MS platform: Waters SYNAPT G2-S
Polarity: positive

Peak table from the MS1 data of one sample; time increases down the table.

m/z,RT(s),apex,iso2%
663.891,1684,4.3e2,-
633.865,1684,4.3e2,-
611.851,1684,4.2e2,-
488.288,1684,3.5e2,-
517.310,1684,3.3e2,-
252.123,1684,3.2e2,-
738.943,1685,5.4e2,-
685.901,1685,4.5e2,-
657.878,1685,4.4e2,-
782.457,1685,4.1e2,-
650.390,1685,3.9e2,-
613.380,1685,3.7e2,-
635.364,1685,8.1e2,-
522.651,1685,7.7e2,-
478.623,1685,7.6e2,-
582.325,1685,4.5e2,-
672.903,1685,4.4e2,-
105.034,1685,4.2e2,-
125.096,1685,3.4e2,-
457.946,1685,3.4e2,-
708.924,1685,8.4e2,-
664.397,1685,7.9e2,-
507.979,1685,7.5e2,-
149.096,1685,5.2e2,-
458.276,1685,4.9e2,-
686.409,1685,7.9e2,-
492.637,1685,6.9e2,-
612.874,1685,6.2e2,-
261.110,1685,3.2e2,-
408.922,1686,7.6e2,-
672.410,1686,4.5e2,-
752.445,1686,3.4e2,-
472.947,1686,7.3e2,-
408.917,1686,6.1e2,-
513.644,1686,4.0e2,-
452.596,1686,6.5e2,-
700.897,1686,8.6e2,-
472.619,1686,8.4e2,-
516.646,1686,7.1e2,-
782.466,1686,6.1e2,-
309.216,1686,5.5e2,-
721.908,1686,5.4e2,-
510.632,1686,4.9e2,-
502.637,1686,4.0e2,-
199.131,1686,3.5e2,-
686.894,1686,3.5e2,-
121.039,1686,3.2e2,-
625.852,1686,6.7e2,-
589.426,1686,6.3e2,-
409.256,1686,5.7e2,-
437.255,1686,4.8e2,-
530.277,1686,4.8e2,-
235.095,1686,4.3e2,-
752.434,1686,4.0e2,-
393.287,1686,4.0e2,-
560.311,1686,3.6e2,-
611.856,1686,3.3e2,-
283.173,1687,3.5e2,-
233.079,1687,3.3e2,-
528.327,1687,8.5e2,-
721.920,1687,3.9e2,-
191.107,1687,3.9e2,-
522.983,1687,3.6e2,-
627.358,1687,3.1e2,-
478.284,1687,7.9e2,-
493.631,1687,4.6e2,-
685.904,1687,4.2e2,-
472.948,1689,7.9e2,-
782.972,1689,7.2e2,-
487.956,1689,4.8e2,-
620.370,1689,4.7e2,-
670.380,1689,6.8e2,-
542.664,1690,8.4e2,-
510.967,1690,7.7e2,-
582.318,1690,6.0e2,-
530.983,1690,5.4e2,-
716.426,1690,5.0e2,-
217.120,1690,3.5e2,-
401.237,1690,3.5e2,-
493.294,1690,8.8e2,-
323.196,1690,4.5e2,-
247.169,1690,3.4e2,-
457.939,1690,8.6e2,-
636.394,1690,5.3e2,-
452.931,1690,4.6e2,-
423.596,1691,6.8e2,-
508.309,1691,5.6e2,-
215.127,1691,5.6e2,-
621.379,1691,5.5e2,-
478.625,1691,5.0e2,-
635.376,1691,4.7e2,-
536.994,1691,4.7e2,-
492.634,1691,4.6e2,-
263.174,1691,4.4e2,-
199.133,1691,4.3e2,-
452.926,1691,3.6e2,-
716.932,1691,3.4e2,-
481.946,1691,8.8e2,-
466.605,1691,7.7e2,-
477.956,1691,5.9e2,-
